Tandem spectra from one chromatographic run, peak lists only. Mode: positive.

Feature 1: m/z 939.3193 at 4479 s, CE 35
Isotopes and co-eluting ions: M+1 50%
455.719 ... 3; 565.535 ... 5; 581.220 ... 4; 589.748 ... 6; 635.307 ... 100; 663.158 ... 15; 664.283 ... 5; 666.657 ... 9;
676.747 ... 3; 680.538 ... 5; 682.289 ... 4; 755.336 ... 16; 772.838 ... 23; 773.803 ... 6; 783.473 ... 5; 794.999 ... 4;
800.963 ... 13; 809.473 ... 4; 819.488 ... 7; 826.395 ... 5; 866.665 ... 4; 875.529 ... 5; 896.559 ... 5; 904.638 ... 9;
916.265 ... 3; 920.892 ... 7; 921.650 ... 10; 922.820 ... 4

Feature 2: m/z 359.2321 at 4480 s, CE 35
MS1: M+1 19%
148.005 ... 13; 172.058 ... 3; 174.077 ... 3; 188.141 ... 5; 190.195 ... 4; 191.097 ... 3; 193.116 ... 8; 205.159 ... 11;
272.232 ... 32; 276.283 ... 5; 282.312 ... 9; 288.267 ... 3; 296.211 ... 5; 300.221 ... 63; 314.365 ... 4; 324.281 ... 15;
342.273 ... 100

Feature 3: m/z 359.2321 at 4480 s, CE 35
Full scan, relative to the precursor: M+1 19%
134.097 ... 3; 146.068 ... 3; 148.025 ... 17; 172.027 ... 6; 188.153 ... 7; 189.072 ... 3; 190.144 ... 6; 191.138 ... 5;
193.202 ... 5; 205.073 ... 14; 206.172 ... 6; 207.176 ... 4; 230.265 ... 4; 272.279 ... 40; 276.110 ... 7; 282.257 ... 12;
288.361 ... 4; 296.262 ... 6; 300.205 ... 73; 301.296 ... 21; 324.209 ... 13; 325.298 ... 5; 341.307 ... 24; 342.276 ... 100;
343.295 ... 41

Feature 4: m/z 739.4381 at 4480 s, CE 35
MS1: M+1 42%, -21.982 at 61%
381.282 ... 100

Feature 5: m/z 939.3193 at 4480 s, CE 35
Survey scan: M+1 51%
298.109 ... 25; 397.455 ... 30; 578.515 ... 37; 581.838 ... 73; 628.836 ... 29; 633.674 ... 38; 652.023 ... 43; 693.301 ... 26;
697.014 ... 27; 741.152 ... 25; 760.504 ... 25; 769.726 ... 43; 772.414 ... 73; 791.409 ... 33; 806.529 ... 37; 811.727 ... 47;
819.696 ... 48; 822.526 ... 28; 849.308 ... 79; 863.348 ... 60; 890.114 ... 53; 893.675 ... 40; 894.609 ... 68; 903.095 ... 70;
917.390 ... 30; 920.416 ... 76; 921.799 ... 100; 932.121 ... 31

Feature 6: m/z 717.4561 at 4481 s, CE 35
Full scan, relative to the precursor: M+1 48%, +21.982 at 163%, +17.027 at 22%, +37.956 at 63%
278.153 ... 8; 343.184 ... 13; 359.311 ... 12; 409.207 ... 19; 410.366 ... 11; 497.459 ... 9; 498.218 ... 15; 535.124 ... 7;
536.759 ... 15; 552.350 ... 12; 555.401 ... 8; 569.684 ... 39; 570.470 ... 35; 587.553 ... 8; 603.854 ... 9; 606.205 ... 8;
617.969 ... 8; 641.367 ... 8; 642.777 ... 9; 650.740 ... 15; 655.719 ... 8; 656.510 ... 12; 671.418 ... 11; 673.503 ... 19;
681.513 ... 8; 693.903 ... 11; 699.262 ... 100; 700.592 ... 16

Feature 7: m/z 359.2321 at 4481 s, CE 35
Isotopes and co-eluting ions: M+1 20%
148.013 ... 15; 172.122 ... 4; 188.058 ... 5; 190.108 ... 4; 191.191 ... 3; 193.166 ... 6; 205.108 ... 16; 272.229 ... 36;
276.289 ... 5; 282.312 ... 11; 300.234 ... 68; 314.312 ... 5; 324.250 ... 15; 341.417 ... 29; 342.311 ... 100

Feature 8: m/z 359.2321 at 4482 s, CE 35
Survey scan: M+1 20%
148.053 ... 15; 172.111 ... 6; 174.136 ... 4; 188.076 ... 6; 189.101 ... 4; 190.095 ... 4; 191.080 ... 5; 193.222 ... 5;
205.057 ... 12; 207.150 ... 3; 258.256 ... 3; 272.210 ... 38; 273.283 ... 9; 276.261 ... 8; 282.259 ... 10; 288.257 ... 4;
296.218 ... 5; 300.214 ... 68; 301.270 ... 17; 314.237 ... 5; 324.299 ... 14; 325.277 ... 4; 341.336 ... 23; 342.297 ... 100;
343.366 ... 32

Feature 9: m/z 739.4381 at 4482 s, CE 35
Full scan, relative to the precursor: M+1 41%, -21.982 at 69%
381.280 ... 100

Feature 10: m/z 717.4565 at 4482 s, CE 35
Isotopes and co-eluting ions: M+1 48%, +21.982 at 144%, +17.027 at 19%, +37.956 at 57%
235.173 ... 19; 357.052 ... 15; 359.435 ... 17; 374.402 ... 25; 409.276 ... 44; 410.338 ... 27; 475.455 ... 14; 531.281 ... 19;
537.402 ... 18; 552.395 ... 15; 555.268 ... 16; 570.504 ... 33; 575.814 ... 14; 587.242 ... 19; 588.468 ... 21; 642.610 ... 21;
653.017 ... 25; 656.634 ... 14; 657.764 ... 17; 671.252 ... 26; 673.722 ... 33; 675.006 ... 15; 680.732 ... 20; 685.020 ... 28;
685.775 ... 28; 690.431 ... 15; 698.526 ... 100; 699.604 ... 63

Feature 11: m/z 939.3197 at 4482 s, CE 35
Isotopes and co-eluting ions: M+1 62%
289.321 ... 32; 348.714 ... 25; 466.091 ... 19; 552.719 ... 28; 576.554 ... 18; 634.079 ... 39; 683.168 ... 20; 735.669 ... 20;
749.570 ... 18; 765.695 ... 26; 772.441 ... 100; 774.242 ... 20; 785.410 ... 18; 800.027 ... 19; 801.291 ... 45; 818.386 ... 20;
819.391 ... 24; 835.627 ... 29; 855.634 ... 17; 861.665 ... 36; 883.977 ... 19; 894.189 ... 37; 894.836 ... 26; 903.528 ... 32;
911.993 ... 23; 917.814 ... 23; 920.353 ... 99; 921.596 ... 49

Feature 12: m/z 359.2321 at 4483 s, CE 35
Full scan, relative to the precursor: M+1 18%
148.046 ... 12; 171.980 ... 4; 188.035 ... 6; 190.085 ... 3; 191.157 ... 3; 193.129 ... 7; 205.111 ... 13; 259.251 ... 3;
272.211 ... 31; 276.261 ... 5; 282.270 ... 10; 296.313 ... 4; 300.228 ... 62; 324.345 ... 11; 341.396 ... 28; 342.277 ... 100

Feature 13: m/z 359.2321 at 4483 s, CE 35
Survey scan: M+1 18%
148.033 ... 20; 149.068 ... 3; 172.038 ... 5; 187.974 ... 7; 189.011 ... 3; 190.059 ... 6; 191.055 ... 5; 193.154 ... 4;
205.048 ... 13; 206.138 ... 4; 230.172 ... 4; 258.164 ... 4; 272.220 ... 36; 273.298 ... 10; 276.223 ... 5; 282.282 ... 10;
288.225 ... 3; 296.361 ... 5; 300.195 ... 67; 301.263 ... 19; 314.363 ... 7; 324.270 ... 18; 325.290 ... 5; 341.227 ... 25;
342.296 ... 100; 343.402 ... 31

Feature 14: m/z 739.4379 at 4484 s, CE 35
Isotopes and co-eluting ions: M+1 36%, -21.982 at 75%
381.339 ... 100

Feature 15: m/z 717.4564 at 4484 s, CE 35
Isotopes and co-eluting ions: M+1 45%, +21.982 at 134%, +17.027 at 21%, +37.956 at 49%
359.381 ... 49; 409.463 ... 45; 410.141 ... 43; 413.140 ... 48; 495.143 ... 34; 500.551 ... 26; 508.414 ... 28; 516.400 ... 23;
538.390 ... 21; 552.238 ... 24; 556.877 ... 41; 561.391 ... 34; 569.427 ... 49; 570.311 ... 61; 580.064 ... 17; 601.838 ... 19;
611.268 ... 53; 616.511 ... 26; 634.640 ... 22; 636.126 ... 26; 637.553 ... 19; 642.767 ... 20; 667.843 ... 17; 671.214 ... 40;
682.338 ... 24; 683.345 ... 18; 698.872 ... 95; 699.612 ... 100

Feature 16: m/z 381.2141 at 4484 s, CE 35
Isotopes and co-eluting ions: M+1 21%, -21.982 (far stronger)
123.043 ... 4; 138.033 ... 9; 228.096 ... 4; 246.286 ... 3; 261.207 ... 5; 290.291 ... 20; 295.240 ... 3; 307.263 ... 3;
317.311 ... 4; 318.221 ... 4; 320.714 ... 3; 322.355 ... 6; 331.892 ... 9; 335.276 ... 5; 336.179 ... 4; 339.852 ... 5;
345.218 ... 6; 349.723 ... 5; 351.362 ... 6; 353.262 ... 50; 359.160 ... 11; 362.262 ... 33; 363.366 ... 100; 364.411 ... 5;
371.359 ... 38

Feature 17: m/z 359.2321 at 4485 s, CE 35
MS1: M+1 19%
148.002 ... 12; 172.028 ... 4; 188.073 ... 4; 189.186 ... 4; 190.172 ... 3; 191.074 ... 4; 193.144 ... 5; 205.196 ... 11;
272.214 ... 27; 276.293 ... 4; 282.211 ... 10; 288.127 ... 3; 296.317 ... 4; 300.209 ... 59; 314.283 ... 7; 324.249 ... 13;
341.266 ... 21; 342.283 ... 100

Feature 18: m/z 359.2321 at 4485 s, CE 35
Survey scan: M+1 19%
148.008 ... 16; 149.090 ... 4; 172.071 ... 6; 174.132 ... 4; 188.036 ... 8; 189.118 ... 4; 190.089 ... 6; 191.160 ... 6;
193.059 ... 5; 205.185 ... 13; 206.041 ... 4; 217.226 ... 4; 230.028 ... 4; 261.304 ... 4; 272.223 ... 43; 273.253 ... 14;
276.292 ... 5; 282.277 ... 13; 283.270 ... 5; 296.308 ... 6; 300.201 ... 78; 301.236 ... 24; 314.339 ... 6; 324.270 ... 17;
325.278 ... 5; 341.406 ... 25; 342.311 ... 100; 343.301 ... 43

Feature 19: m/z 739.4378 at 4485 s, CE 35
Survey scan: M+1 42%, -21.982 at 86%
381.312 ... 100

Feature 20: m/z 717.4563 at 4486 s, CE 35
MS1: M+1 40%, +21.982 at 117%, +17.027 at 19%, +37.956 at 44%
245.185 ... 11; 281.333 ... 11; 309.216 ... 13; 359.354 ... 42; 361.077 ... 19; 410.304 ... 48; 465.005 ... 11; 473.551 ... 15;
524.656 ... 12; 529.031 ... 12; 532.467 ... 12; 545.237 ... 25; 569.573 ... 61; 570.375 ... 19; 571.685 ... 26; 583.556 ... 20;
588.271 ... 29; 597.483 ... 18; 604.306 ... 14; 612.474 ... 14; 655.561 ... 15; 657.841 ... 50; 660.792 ... 13; 671.725 ... 30;
684.871 ... 45; 697.370 ... 12; 698.834 ... 43; 699.498 ... 100

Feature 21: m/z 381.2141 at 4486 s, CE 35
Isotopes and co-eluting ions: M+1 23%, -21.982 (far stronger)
137.996 ... 4; 209.089 ... 4; 217.023 ... 4; 247.736 ... 8; 279.114 ... 4; 290.364 ... 36; 297.238 ... 29; 311.159 ... 12;
320.250 ... 3; 321.380 ... 3; 323.373 ... 6; 334.804 ... 3; 336.860 ... 4; 338.285 ... 5; 340.141 ... 3; 342.820 ... 7;
347.202 ... 3; 353.380 ... 54; 357.723 ... 7; 358.804 ... 10; 363.332 ... 100; 364.995 ... 3; 371.369 ... 24; 372.312 ... 9

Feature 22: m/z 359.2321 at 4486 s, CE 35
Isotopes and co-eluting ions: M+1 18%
148.078 ... 11; 172.115 ... 3; 188.063 ... 4; 190.186 ... 4; 193.164 ... 6; 205.040 ... 13; 272.206 ... 29; 276.287 ... 4;
282.232 ... 10; 296.292 ... 3; 300.215 ... 59; 314.303 ... 4; 324.217 ... 14; 341.413 ... 29; 342.288 ... 100

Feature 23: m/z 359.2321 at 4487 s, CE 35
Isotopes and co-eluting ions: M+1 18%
148.003 ... 15; 172.063 ... 7; 174.000 ... 3; 184.136 ... 4; 188.016 ... 7; 189.107 ... 3; 190.154 ... 6; 191.089 ... 6;
193.108 ... 5; 205.051 ... 13; 206.154 ... 5; 258.111 ... 4; 259.168 ... 3; 272.212 ... 38; 273.259 ... 11; 276.114 ... 6;
282.212 ... 11; 283.300 ... 3; 288.267 ... 3; 296.226 ... 4; 300.180 ... 71; 301.248 ... 22; 314.393 ... 5; 324.247 ... 15;
325.330 ... 4; 341.284 ... 25; 342.301 ... 100; 343.314 ... 37

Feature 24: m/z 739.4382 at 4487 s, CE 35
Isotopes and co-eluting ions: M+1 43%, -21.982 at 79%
381.302 ... 100

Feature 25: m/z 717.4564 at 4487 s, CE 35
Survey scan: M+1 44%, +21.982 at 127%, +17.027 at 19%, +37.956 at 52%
239.077 ... 7; 317.363 ... 14; 407.473 ... 7; 410.408 ... 17; 416.270 ... 6; 437.210 ... 8; 449.497 ... 11; 462.143 ... 11;
525.227 ... 5; 538.087 ... 20; 569.616 ... 8; 588.423 ... 6; 595.391 ... 6; 603.478 ... 6; 625.562 ... 11; 628.498 ... 6;
638.556 ... 15; 642.767 ... 6; 643.859 ... 13; 644.644 ... 7; 648.152 ... 13; 656.888 ... 6; 662.648 ... 7; 671.489 ... 17;
673.250 ... 12; 698.666 ... 17; 699.434 ... 100; 700.439 ... 8

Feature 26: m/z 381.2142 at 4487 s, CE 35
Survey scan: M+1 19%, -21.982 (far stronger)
138.003 ... 9; 178.824 ... 3; 210.131 ... 4; 228.060 ... 3; 237.194 ... 7; 254.104 ... 8; 280.947 ... 3; 287.886 ... 4;
290.118 ... 4; 311.854 ... 4; 313.380 ... 4; 318.036 ... 6; 319.185 ... 5; 321.228 ... 4; 323.190 ... 8; 334.287 ... 5;
335.405 ... 14; 346.335 ... 4; 348.918 ... 6; 353.281 ... 43; 358.092 ... 5; 359.445 ... 5; 362.366 ... 34; 363.411 ... 100;
371.332 ... 24

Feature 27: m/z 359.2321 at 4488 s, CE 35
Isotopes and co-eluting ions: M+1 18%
148.045 ... 11; 172.020 ... 5; 188.078 ... 5; 191.108 ... 4; 193.078 ... 8; 205.138 ... 12; 272.242 ... 33; 276.281 ... 4;
282.267 ... 8; 296.347 ... 5; 300.276 ... 60; 314.241 ... 5; 324.356 ... 12; 341.252 ... 20; 342.242 ... 100

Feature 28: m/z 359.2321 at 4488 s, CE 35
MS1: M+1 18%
148.090 ... 18; 172.036 ... 5; 174.132 ... 4; 184.157 ... 3; 188.170 ... 9; 190.094 ... 6; 191.164 ... 5; 193.095 ... 5;
205.053 ... 11; 206.140 ... 4; 207.173 ... 3; 217.156 ... 3; 259.231 ... 3; 272.231 ... 41; 273.223 ... 11; 276.291 ... 4;
282.294 ... 14; 283.313 ... 4; 288.312 ... 3; 296.180 ... 5; 300.195 ... 70; 301.294 ... 25; 314.392 ... 5; 324.292 ... 15;
325.300 ... 5; 341.392 ... 29; 342.302 ... 100; 343.284 ... 44

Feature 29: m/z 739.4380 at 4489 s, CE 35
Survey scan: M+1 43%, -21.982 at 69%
381.283 ... 100

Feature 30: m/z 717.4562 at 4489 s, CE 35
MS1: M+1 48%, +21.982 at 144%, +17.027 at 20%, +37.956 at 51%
214.053 ... 12; 359.286 ... 24; 376.356 ... 11; 408.672 ... 13; 409.485 ... 27; 410.760 ... 10; 419.133 ... 10; 459.224 ... 12;
467.406 ... 20; 537.505 ... 14; 569.524 ... 37; 570.760 ... 10; 587.658 ... 28; 588.696 ... 14; 641.340 ... 11; 642.580 ... 20;
643.675 ... 19; 647.672 ... 8; 651.946 ... 14; 657.463 ... 11; 658.492 ... 10; 671.158 ... 14; 675.430 ... 10; 680.633 ... 9;
681.602 ... 8; 686.094 ... 19; 699.411 ... 100; 700.981 ... 28

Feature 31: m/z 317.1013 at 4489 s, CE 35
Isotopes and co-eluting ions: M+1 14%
231.050 ... 9; 232.095 ... 9; 233.023 ... 100

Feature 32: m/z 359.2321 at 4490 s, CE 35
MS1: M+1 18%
148.077 ... 11; 172.135 ... 4; 174.108 ... 3; 188.046 ... 5; 189.102 ... 3; 190.170 ... 3; 191.179 ... 4; 193.122 ... 5;
205.087 ... 13; 272.175 ... 29; 276.099 ... 3; 282.267 ... 9; 288.299 ... 3; 296.346 ... 4; 300.266 ... 56; 314.348 ... 4;
324.320 ... 12; 341.263 ... 21; 342.281 ... 100

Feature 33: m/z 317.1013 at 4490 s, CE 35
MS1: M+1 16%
231.072 ... 10; 232.201 ... 12; 233.048 ... 100

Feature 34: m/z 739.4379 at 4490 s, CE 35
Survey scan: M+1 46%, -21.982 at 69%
381.352 ... 100

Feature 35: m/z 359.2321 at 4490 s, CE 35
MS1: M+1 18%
147.991 ... 22; 149.038 ... 3; 172.064 ... 8; 174.128 ... 3; 188.025 ... 6; 189.126 ... 4; 190.159 ... 6; 191.077 ... 5;
193.120 ... 5; 205.179 ... 13; 206.056 ... 6; 207.217 ... 4; 254.288 ... 4; 259.276 ... 4; 272.210 ... 51; 273.341 ... 12;
276.229 ... 8; 282.221 ... 12; 283.251 ... 4; 296.294 ... 7; 300.189 ... 78; 301.230 ... 25; 314.263 ... 6; 324.245 ... 16;
325.185 ... 6; 341.378 ... 32; 342.289 ... 100; 343.295 ... 49

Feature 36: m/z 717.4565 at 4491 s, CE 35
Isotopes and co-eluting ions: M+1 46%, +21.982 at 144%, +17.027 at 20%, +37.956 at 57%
238.955 ... 12; 273.256 ... 14; 360.147 ... 21; 395.674 ... 33; 400.388 ... 14; 401.329 ... 18; 409.422 ... 98; 410.350 ... 31;
474.401 ... 18; 523.180 ... 11; 546.480 ... 30; 569.451 ... 24; 570.657 ... 69; 575.562 ... 10; 583.038 ... 22; 588.347 ... 31;
600.365 ... 17; 618.469 ... 10; 632.502 ... 19; 654.480 ... 20; 670.999 ... 16; 673.252 ... 14; 681.304 ... 10; 683.583 ... 12;
687.788 ... 23; 693.129 ... 16; 698.523 ... 44; 699.408 ... 100

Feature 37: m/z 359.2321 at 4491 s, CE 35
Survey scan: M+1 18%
148.043 ... 11; 187.985 ... 5; 190.158 ... 3; 191.061 ... 3; 193.046 ... 7; 205.142 ... 16; 272.276 ... 30; 276.340 ... 5;
282.200 ... 9; 296.244 ... 3; 300.218 ... 64; 314.277 ... 5; 324.326 ... 15; 341.415 ... 29; 342.285 ... 100

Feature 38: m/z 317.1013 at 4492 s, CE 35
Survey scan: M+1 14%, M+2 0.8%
231.076 ... 8; 232.219 ... 10; 233.047 ... 100

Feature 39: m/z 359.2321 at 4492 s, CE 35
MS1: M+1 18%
148.110 ... 17; 160.044 ... 3; 172.159 ... 7; 176.109 ... 3; 188.056 ... 5; 189.164 ... 4; 190.152 ... 5; 191.120 ... 5;
193.035 ... 5; 205.150 ... 13; 206.064 ... 4; 230.262 ... 3; 258.315 ... 4; 272.190 ... 43; 273.239 ... 10; 276.306 ... 5;
282.180 ... 14; 283.324 ... 4; 296.197 ... 6; 300.228 ... 81; 301.229 ... 19; 314.112 ... 7; 324.326 ... 16; 325.199 ... 5;
342.288 ... 100; 343.261 ... 38

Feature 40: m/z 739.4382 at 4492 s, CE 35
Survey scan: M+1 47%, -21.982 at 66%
381.302 ... 100

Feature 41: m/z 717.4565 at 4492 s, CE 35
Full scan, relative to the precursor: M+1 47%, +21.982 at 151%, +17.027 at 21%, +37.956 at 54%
303.270 ... 14; 308.270 ... 12; 359.255 ... 13; 399.460 ... 25; 401.240 ... 51; 409.503 ... 24; 410.422 ... 35; 418.118 ... 16;
552.672 ... 12; 569.141 ... 46; 570.428 ... 69; 587.591 ... 39; 588.434 ... 42; 609.357 ... 10; 617.306 ... 12; 617.914 ... 9;
632.498 ... 19; 642.802 ... 51; 643.632 ... 9; 653.112 ... 10; 656.434 ... 19; 657.599 ... 11; 666.486 ... 15; 680.534 ... 13;
685.989 ... 33; 698.524 ... 29; 699.478 ... 100; 700.348 ... 16

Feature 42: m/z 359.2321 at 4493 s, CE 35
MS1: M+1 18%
148.008 ... 12; 172.075 ... 4; 188.011 ... 4; 190.125 ... 4; 193.152 ... 6; 205.089 ... 14; 272.194 ... 30; 276.182 ... 4;
282.212 ... 11; 296.326 ... 4; 300.183 ... 59; 314.341 ... 4; 324.321 ... 14; 341.239 ... 26; 342.241 ... 100

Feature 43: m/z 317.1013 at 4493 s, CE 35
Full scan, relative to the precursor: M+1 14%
231.094 ... 10; 232.020 ... 8; 233.053 ... 100

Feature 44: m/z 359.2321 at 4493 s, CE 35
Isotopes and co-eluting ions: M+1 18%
148.023 ... 19; 172.125 ... 6; 188.101 ... 7; 189.084 ... 4; 190.114 ... 5; 191.119 ... 6; 193.157 ... 5; 205.124 ... 15;
206.134 ... 3; 230.246 ... 3; 272.221 ... 41; 273.201 ... 11; 276.233 ... 5; 282.207 ... 10; 288.338 ... 3; 296.231 ... 5;
300.208 ... 67; 301.304 ... 21; 314.387 ... 5; 324.293 ... 14; 325.336 ... 4; 341.251 ... 23; 342.307 ... 100; 343.309 ... 36

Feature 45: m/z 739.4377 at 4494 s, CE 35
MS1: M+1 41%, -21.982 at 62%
381.281 ... 100

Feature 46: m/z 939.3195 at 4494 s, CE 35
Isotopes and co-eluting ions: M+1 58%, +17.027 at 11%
392.253 ... 51; 442.257 ... 18; 499.213 ... 24; 540.352 ... 25; 555.264 ... 25; 556.306 ... 37; 681.341 ... 41; 694.358 ... 15;
718.252 ... 22; 723.755 ... 15; 758.662 ... 14; 774.804 ... 25; 791.491 ... 30; 810.827 ... 17; 815.346 ... 25; 836.740 ... 23;
863.623 ... 28; 876.645 ... 46; 878.383 ... 64; 889.739 ... 23; 893.449 ... 38; 894.843 ... 31; 896.319 ... 22; 906.223 ... 25;
916.004 ... 33; 920.686 ... 100; 921.674 ... 40; 924.277 ... 25

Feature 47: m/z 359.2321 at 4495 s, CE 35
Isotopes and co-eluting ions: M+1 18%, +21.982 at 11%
148.008 ... 15; 172.134 ... 5; 188.039 ... 7; 191.022 ... 5; 193.083 ... 6; 205.102 ... 14; 272.293 ... 32; 276.248 ... 5;
282.265 ... 11; 296.312 ... 4; 300.181 ... 61; 314.326 ... 5; 324.270 ... 15; 342.294 ... 100

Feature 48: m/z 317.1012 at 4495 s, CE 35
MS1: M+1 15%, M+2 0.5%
231.070 ... 9; 232.232 ... 11; 233.028 ... 100

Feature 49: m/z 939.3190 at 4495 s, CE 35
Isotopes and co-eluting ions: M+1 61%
338.135 ... 28; 486.590 ... 21; 597.876 ... 18; 608.452 ... 18; 611.764 ... 17; 635.280 ... 34; 649.194 ... 22; 652.688 ... 15;
680.337 ... 47; 698.118 ... 18; 733.625 ... 30; 772.362 ... 25; 781.390 ... 18; 784.010 ... 15; 792.466 ... 15; 800.741 ... 16;
801.586 ... 37; 815.142 ... 23; 818.573 ... 42; 819.387 ... 15; 863.775 ... 27; 879.773 ... 16; 883.118 ... 19; 894.554 ... 55;
895.378 ... 25; 902.552 ... 18; 920.454 ... 100; 921.391 ... 69

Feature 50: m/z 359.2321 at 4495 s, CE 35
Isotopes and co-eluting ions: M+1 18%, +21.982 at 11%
133.978 ... 3; 147.968 ... 17; 172.013 ... 6; 188.068 ... 8; 189.127 ... 3; 191.121 ... 4; 193.188 ... 5; 205.047 ... 13;
206.172 ... 5; 259.202 ... 4; 272.227 ... 43; 273.305 ... 9; 276.180 ... 5; 282.257 ... 12; 283.340 ... 3; 288.262 ... 4;
296.273 ... 4; 300.249 ... 83; 301.233 ... 18; 314.299 ... 6; 324.257 ... 16; 325.259 ... 4; 341.372 ... 32; 342.310 ... 100;
343.249 ... 32

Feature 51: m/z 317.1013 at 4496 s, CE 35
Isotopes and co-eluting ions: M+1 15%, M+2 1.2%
231.081 ... 9; 232.078 ... 8; 233.047 ... 100

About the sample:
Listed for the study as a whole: Petroselinum crispum, blank sample
Acquired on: LTQ-FT (Thermo Fisher Scientific)
This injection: cultivar: Paramount; treatment: cultivation shelf grown, 34S labeled; organism: Petroselinum crispum; tissue: root
Dataset: LC-MS analysis of parsley
